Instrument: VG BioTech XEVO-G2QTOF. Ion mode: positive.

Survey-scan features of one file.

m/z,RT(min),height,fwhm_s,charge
277.166,2.87,3.3e3,3,1
180.051,2.89,1.4e3,2,1
191.034,2.91,1.9e3,3,-
163.075,2.92,4.1e3,3,-
131.049,2.93,1.2e4,3,1
378.038,2.93,1.5e3,2,1
304.130,2.95,1.7e3,3,-
263.139,3.03,1.5e3,2,-
161.060,3.05,3.4e3,3,-
193.086,3.05,1.6e3,2,1
133.065,3.06,1.2e3,2,-
208.060,3.06,1.2e3,1,-
414.162,3.06,5.0e3,3,-
184.116,3.07,1.9e3,3,-
369.114,3.07,1.5e3,1,-
252.109,3.07,1.4e4,3,1
202.126,3.07,4.9e3,3,1
277.167,3.08,5.4e3,3,1
209.056,3.08,1.1e3,1,-
130.065,3.10,8.0e3,4,-
369.113,3.10,5.8e3,3,1
207.060,3.11,2.7e4,5,1
131.069,3.12,1.1e3,5,-
450.111,3.12,1.5e3,3,-
757.219,3.13,5.4e3,3,1
758.219,3.13,2.1e3,2,1
449.108,3.15,4.8e3,3,-
611.162,3.15,4.6e3,3,1
193.050,3.15,3.8e3,3,1
130.159,3.17,3.0e3,3,-
295.128,3.17,1.2e3,2,-
219.102,3.21,4.0e3,3,-
158.962,3.23,2.0e3,10,1
307.177,3.24,2.8e3,3,1
1137.293,3.25,3.1e3,4,1
369.119,3.25,1.9e3,2,-
155.071,3.26,1.6e3,3,1
123.044,3.26,1.2e3,2,1
147.045,3.26,2.3e3,3,1
165.055,3.26,1.2e3,2,-
435.118,3.28,1.5e3,2,-
597.173,3.28,2.4e3,3,1
743.233,3.28,3.0e3,3,-
287.056,3.28,1.7e3,2,-
887.284,3.28,1.7e3,2,1
433.114,3.29,2.8e4,3,-
741.226,3.29,2.6e4,3,1
595.167,3.29,2.8e4,3,1
434.117,3.29,7.1e3,3,-
287.054,3.30,1.1e3,1,-
743.225,3.31,2.0e3,1,-
161.060,3.35,1.3e3,4,-
425.086,3.36,1.3e3,2,1
209.072,3.36,1.1e3,3,-
224.069,3.37,2.7e3,3,-
207.066,3.37,4.8e4,3,1
175.040,3.37,5.8e3,3,-
225.077,3.37,9.8e3,3,1
595.160,3.38,1.3e3,1,-
441.047,3.38,1.2e3,2,-
449.109,3.39,1.9e3,2,1
440.040,3.39,1.2e3,4,-
1258.370,3.40,3.1e3,1,-
1259.358,3.41,1.5e3,4,-
1257.354,3.42,6.5e3,4,1
179.070,3.43,1.4e3,2,-
1259.372,3.43,1.2e3,1,-
186.957,3.43,1.1e3,5,-
193.126,3.44,3.8e3,2,1
427.122,3.46,1.2e3,2,-
137.060,3.46,1.1e3,3,-
225.077,3.46,6.7e3,3,-
449.109,3.47,8.8e3,3,-
612.166,3.47,3.7e3,3,-
443.095,3.47,1.8e3,3,-
611.163,3.47,1.1e4,3,-
147.045,3.47,4.0e3,3,1
450.113,3.47,2.3e3,3,-
341.141,3.47,1.3e3,3,-
165.055,3.47,3.2e3,3,-
1258.363,3.48,1.6e3,1,-
303.052,3.48,1.1e3,2,-
1343.329,3.52,1.2e3,0,-
237.070,3.52,7.5e3,3,1
160.076,3.52,6.5e3,2,-
399.123,3.53,2.5e3,3,1
328.140,3.54,3.1e3,2,1
209.154,3.54,1.3e3,2,-
207.139,3.55,5.8e3,3,1
233.085,3.55,1.3e3,2,1
1347.378,3.56,1.1e3,1,1
1375.337,3.56,1.2e3,2,1
1345.358,3.57,1.5e4,4,1
1181.298,3.57,1.5e3,4,-
1342.343,3.57,2.2e3,3,-
1343.351,3.57,4.6e4,4,1
492.149,3.57,1.4e3,3,1
379.096,3.58,1.1e3,2,-
1341.334,3.58,1.9e3,3,-
1375.347,3.59,1.5e3,1,-
